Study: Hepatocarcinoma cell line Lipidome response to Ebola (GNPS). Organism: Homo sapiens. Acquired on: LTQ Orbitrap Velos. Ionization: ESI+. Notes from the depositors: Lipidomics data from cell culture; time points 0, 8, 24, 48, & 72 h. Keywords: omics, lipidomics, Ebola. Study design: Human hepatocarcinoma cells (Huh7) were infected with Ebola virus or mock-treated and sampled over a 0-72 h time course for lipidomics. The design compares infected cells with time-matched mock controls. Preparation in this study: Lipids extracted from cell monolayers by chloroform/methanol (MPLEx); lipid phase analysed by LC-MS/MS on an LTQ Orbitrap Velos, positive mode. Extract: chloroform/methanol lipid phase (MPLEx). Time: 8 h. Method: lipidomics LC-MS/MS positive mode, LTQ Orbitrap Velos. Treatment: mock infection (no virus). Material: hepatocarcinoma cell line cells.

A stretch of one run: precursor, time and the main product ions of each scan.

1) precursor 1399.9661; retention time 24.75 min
strong (>30%): 807.5173 847.5297 819.5388 851.5685 565.2962 823.5190 850.6072 849.5952 833.3984 853.6116

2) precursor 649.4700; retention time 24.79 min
strong (>30%): 649.4672
medium (5-30%): 442.2959 441.2930 592.4011 348.1812 443.2996 347.1780
weak (<5%): 593.4043 386.2334 404.2440

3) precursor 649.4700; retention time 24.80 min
strong (>30%): 442.4103 441.4816 592.5813
medium (5-30%): 386.3785 443.4005 385.3700 591.7433 593.5539
weak (<5%): 348.3717 347.3895

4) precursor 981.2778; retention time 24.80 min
strong (>30%): 149.0450 221.0850 299.0622 281.0517 341.0179 359.0289 225.0434 355.0705 239.0954 343.0177

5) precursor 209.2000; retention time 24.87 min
strong (>30%): 149.0430 190.9883 166.9986
weak (<5%): 163.1900 151.1459 153.1932 206.2256

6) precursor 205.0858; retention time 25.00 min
strong (>30%): 205.0865 159.1168 163.1123
medium (5-30%): 163.9684 121.1008 187.1116 177.0935 149.1318 177.1254 149.0956

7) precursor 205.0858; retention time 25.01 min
strong (>30%): 149.0457
medium (5-30%): 187.1240 145.1320 164.1095
weak (<5%): 188.1262 159.1587 59.9545 159.8457

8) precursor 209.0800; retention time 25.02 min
strong (>30%): 149.0161 191.0014 167.0064
medium (5-30%): 182.2178
weak (<5%): 139.1765 168.0316 112.9758

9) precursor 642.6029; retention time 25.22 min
strong (>30%): 642.6114 625.4772
medium (5-30%): 624.5317 607.6853 341.3632 369.4186 606.3559 583.3400 383.3009 584.3138

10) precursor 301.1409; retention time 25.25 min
strong (>30%): 283.1768 259.1227 241.1748 245.0897 240.2988 227.1355 284.0950
medium (5-30%): 243.2679 255.2086 231.1967

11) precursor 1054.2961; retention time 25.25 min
strong (>30%): 221.0848 149.0451 355.0710 281.0520 299.0623 225.0433 341.0183 359.0290 285.0100 356.0714

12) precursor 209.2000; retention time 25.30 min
strong (>30%): 149.0187 191.0126 167.0395
weak (<5%): 139.1825 100.1205 153.2025 151.1697 192.0866 163.1830

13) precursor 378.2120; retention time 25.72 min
strong (>30%): 360.3339 361.1558 99.1292
medium (5-30%): 248.2001 318.2655 156.9812 115.0897 359.3960 332.3338 97.1277

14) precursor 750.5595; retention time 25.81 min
strong (>30%): 479.4435 507.5159 493.4453 733.8344 451.4000
medium (5-30%): 732.8011 575.5446 505.5278 465.4254 533.5363

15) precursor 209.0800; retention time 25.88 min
strong (>30%): 149.0097 191.0654 166.9948
weak (<5%): 151.0785 181.0694 135.0657

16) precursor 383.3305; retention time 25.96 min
strong (>30%): 365.3134
medium (5-30%): 327.2306 163.1323 157.1341 323.2056 253.1717 295.2803 247.2660 239.2497 137.1797

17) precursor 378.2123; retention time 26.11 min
strong (>30%): 360.2697 361.3192 97.1326 248.1618 99.1062
medium (5-30%): 115.1160 343.2213 318.1455 342.1763 319.2408

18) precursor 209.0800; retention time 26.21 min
strong (>30%): 149.0135 190.9977 166.9864
weak (<5%): 182.2184 139.1610 153.1634 151.1290 135.1106 168.0275

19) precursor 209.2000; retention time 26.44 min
strong (>30%): 149.0487 191.0386 167.0708
weak (<5%): 153.2017 151.1804

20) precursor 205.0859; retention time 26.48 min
strong (>30%): 205.0868
medium (5-30%): 163.9679 163.1123 159.1167 187.1119 163.0749 121.1016 177.0903 180.0609 198.0163

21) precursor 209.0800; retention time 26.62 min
strong (>30%): 149.0426 191.0484 167.0833
medium (5-30%): 182.2188
weak (<5%): 163.2086 168.1203

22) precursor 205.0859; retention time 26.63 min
strong (>30%): 205.0867 163.1119 159.1165
medium (5-30%): 163.9697 101.0804

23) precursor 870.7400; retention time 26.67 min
strong (>30%): 853.8477 548.5612 549.5497
medium (5-30%): 547.5760 852.9445 599.5903 598.6047 574.5909 575.5608 573.5580

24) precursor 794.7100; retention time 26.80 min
strong (>30%): 522.5046 523.4952 521.4831 549.5517
medium (5-30%): 551.5419 548.5399 550.5396 777.7551 520.5068 495.5240

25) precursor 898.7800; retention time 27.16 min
strong (>30%): 881.8634 880.9321 576.5834 575.6056
medium (5-30%): 626.6218 577.5804 574.5692 627.6167 598.5920 599.5710

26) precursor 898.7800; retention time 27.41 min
strong (>30%): 881.8127 601.5724 599.6005
medium (5-30%): 575.5986 627.6311 863.8148 573.5745 550.5690
weak (<5%): 603.5825 551.5488

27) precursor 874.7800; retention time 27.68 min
strong (>30%): 575.6252 603.6270
medium (5-30%): 857.8622
weak (<5%): 550.6454 551.6305 576.4218 552.6415 601.6984 549.6213 553.6290

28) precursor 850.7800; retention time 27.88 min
strong (>30%): 579.5656 578.5698 577.5844 551.5727 550.5745 576.6102
medium (5-30%): 833.8510 552.5591 553.5648 549.5665

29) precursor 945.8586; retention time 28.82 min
strong (>30%): 927.8580 928.9552
medium (5-30%): 645.7538 606.6801 607.6779 644.6530 885.9900 885.1171 643.6926 909.9772

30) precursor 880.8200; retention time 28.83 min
strong (>30%): 579.5742 607.5928 578.5696 581.5563 606.5864 580.5573
medium (5-30%): 577.5881 605.6107 863.8853 553.5621
